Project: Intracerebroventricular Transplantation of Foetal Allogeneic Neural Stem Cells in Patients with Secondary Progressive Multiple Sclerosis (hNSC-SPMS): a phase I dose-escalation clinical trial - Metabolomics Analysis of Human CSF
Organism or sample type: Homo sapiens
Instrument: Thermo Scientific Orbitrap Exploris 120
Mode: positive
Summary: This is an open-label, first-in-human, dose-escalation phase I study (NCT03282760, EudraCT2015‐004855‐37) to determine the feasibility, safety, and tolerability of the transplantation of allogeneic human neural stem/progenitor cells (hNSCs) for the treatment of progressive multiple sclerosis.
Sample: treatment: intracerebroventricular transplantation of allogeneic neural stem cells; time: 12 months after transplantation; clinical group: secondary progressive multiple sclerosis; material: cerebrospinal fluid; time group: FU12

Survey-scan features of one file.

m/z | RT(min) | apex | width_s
725.0993 | 2.66 | 6.8e4 | 1
145.9792 | 2.66 | 5.7e4 | 4
649.4504 | 2.67 | 2.5e5 | 1
644.4947 | 2.67 | 1.4e5 | 1
692.8350 | 2.67 | 1.0e5 | 12
744.8521 | 2.67 | 1.0e5 | 4
147.9837 | 2.67 | 1.4e5 | 5
435.2026 | 2.67 | 9.4e4 | 1
170.0964 | 2.67 | 8.1e4 | 14
619.4910 | 2.67 | 4.6e4 | 2
548.3010 | 2.68 | 5.7e5 | 2
531.2743 | 2.68 | 4.1e5 | 1
605.4240 | 2.68 | 2.7e5 | 2
576.3323 | 2.68 | 2.6e5 | 1
424.3634 | 2.68 | 2.0e5 | 2
380.3371 | 2.68 | 1.4e5 | 2
708.1516 | 2.68 | 1.3e5 | 1
112.0181 | 2.68 | 7.7e4 | 12
574.3169 | 2.68 | 6.5e4 | 1
171.1492 | 2.68 | 5.6e4 | 12
75.0998 | 2.68 | 5.3e4 | 8
363.3106 | 2.68 | 4.5e4 | 2
545.0797 | 2.68 | 6.4e5 | 1
713.1072 | 2.68 | 4.8e5 | 1
569.2303 | 2.68 | 1.9e5 | 1
690.1411 | 2.68 | 1.5e5 | 1
540.1241 | 2.68 | 6.7e4 | 1
427.3031 | 2.69 | 4.4e5 | 1
785.0660 | 2.69 | 1.5e5 | 1
717.0786 | 2.69 | 1.3e5 | 1
655.1041 | 2.69 | 1.3e5 | 1
696.0970 | 2.69 | 7.8e4 | 1
135.0030 | 2.69 | 4.2e5 | 2
561.3976 | 2.69 | 3.9e5 | 1
621.0774 | 2.69 | 2.0e5 | 4
561.1110 | 2.69 | 1.9e5 | 1
691.3138 | 2.69 | 1.6e5 | 1
935.1647 | 2.69 | 5.1e4 | 1
697.0756 | 2.69 | 4.6e4 | 1
113.0711 | 2.70 | 6.0e5 | 2
